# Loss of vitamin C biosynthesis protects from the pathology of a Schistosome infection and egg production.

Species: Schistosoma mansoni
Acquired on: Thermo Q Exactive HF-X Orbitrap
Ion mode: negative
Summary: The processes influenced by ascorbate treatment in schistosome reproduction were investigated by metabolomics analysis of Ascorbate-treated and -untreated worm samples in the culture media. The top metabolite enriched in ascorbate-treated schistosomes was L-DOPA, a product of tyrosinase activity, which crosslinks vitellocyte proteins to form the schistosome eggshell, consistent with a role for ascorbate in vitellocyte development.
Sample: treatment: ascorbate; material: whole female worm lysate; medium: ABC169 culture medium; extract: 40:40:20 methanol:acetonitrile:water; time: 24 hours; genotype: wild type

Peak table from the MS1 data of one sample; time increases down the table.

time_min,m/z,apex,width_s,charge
2.13,117.929,2.7e5,41,-
2.13,103.040,2.3e5,14,-
2.13,94.997,2.2e5,14,-
2.15,271.228,1.0e6,37,1
2.15,120.035,6.9e5,49,-
2.15,255.159,6.7e5,5,-
2.15,767.543,3.0e5,42,-
2.15,257.212,2.3e5,25,-
2.15,214.988,1.8e5,10,-
2.15,138.941,1.6e5,17,-
2.15,135.037,1.5e5,5,-
2.15,165.022,1.3e5,11,-
2.16,135.042,5.7e5,11,-
2.16,283.192,3.1e5,20,-
2.16,157.126,3.1e5,12,-
2.16,135.055,1.9e5,11,-
2.16,252.073,1.5e5,9,-
2.16,158.989,1.2e5,10,-
2.18,225.394,3.9e5,9,-
2.18,219.107,2.0e5,7,-
2.18,169.087,1.7e5,8,-
2.18,791.564,1.5e5,8,-
2.20,116.929,1.5e6,25,-
2.20,158.082,1.8e5,9,-
2.20,227.093,1.6e5,12,-
2.20,71.014,1.6e5,19,-
2.20,299.149,1.5e5,23,-
2.20,249.150,1.2e5,10,-
2.22,113.024,6.9e5,37,-
2.22,156.001,6.2e5,46,-
2.22,162.982,3.6e5,44,-
2.22,345.282,3.0e5,25,-
2.22,141.924,2.4e5,14,-
2.22,293.080,2.1e5,17,-
2.22,403.179,1.9e5,16,-
2.22,917.610,1.9e5,25,-
2.22,207.139,1.6e5,9,-
2.22,130.957,1.5e5,12,-
2.22,897.641,1.3e5,6,-
2.24,127.051,1.7e5,24,-
2.24,282.991,1.6e5,16,-
2.24,146.025,1.5e5,6,-
2.24,804.612,1.4e5,7,-
2.24,86.025,1.3e5,7,-
2.26,844.607,5.7e5,33,-
2.26,79.957,5.1e5,34,-
2.26,158.912,4.1e5,39,-
2.26,121.033,2.4e5,39,-
2.26,215.093,2.2e5,5,-
2.26,206.082,2.2e5,6,-
2.26,316.254,1.7e5,9,-
2.26,77.867,1.6e5,17,-
2.26,459.327,1.4e5,12,-
2.28,156.111,2.2e5,32,-
2.28,132.923,1.9e5,18,-
2.30,172.991,6.0e5,24,-
2.32,116.929,1.4e6,6,-
2.32,160.911,4.2e5,16,-
2.32,150.948,2.6e5,20,-
2.32,135.054,1.3e5,10,-
2.33,221.801,8.3e5,5,-
2.33,301.767,7.9e5,5,-
2.33,305.763,7.8e5,5,-
2.33,223.798,5.7e5,8,-
2.33,123.876,3.2e5,34,-
2.33,77.822,1.6e5,64,-
2.33,119.037,1.2e5,9,-
2.35,116.911,1.3e6,5,-
2.35,88.004,4.7e5,52,-
2.35,116.943,2.6e5,17,-
2.35,179.035,2.4e5,23,-
2.35,817.579,2.3e5,14,-
2.35,820.599,2.0e5,12,-
2.35,201.077,1.6e5,24,-
2.37,183.013,2.5e5,39,-
2.37,233.104,2.3e5,17,-
2.37,327.191,2.2e5,14,-
2.37,300.492,2.1e5,27,-
2.37,77.844,1.3e5,7,-
2.39,818.593,1.3e6,54,-
2.39,344.166,7.3e5,49,1
2.39,116.035,2.6e5,66,-
2.39,225.150,1.9e5,7,-
2.39,127.015,1.7e5,59,-
2.39,96.009,1.6e5,11,-
2.39,205.163,1.4e5,11,-
2.39,203.002,1.3e5,10,-
2.41,116.933,2.6e6,5,-
2.41,143.108,2.2e6,29,-
2.41,370.169,1.1e6,26,1
2.41,249.981,9.4e5,29,-
2.41,292.083,7.0e5,32,-
2.41,766.540,6.5e5,31,-
2.41,151.902,6.3e5,20,-
2.41,211.915,5.7e5,12,-
2.41,128.043,4.7e5,28,-
2.41,184.913,3.9e5,28,-
2.41,122.025,3.7e5,15,-
2.41,183.913,3.5e5,34,-
2.41,189.945,3.3e5,35,-
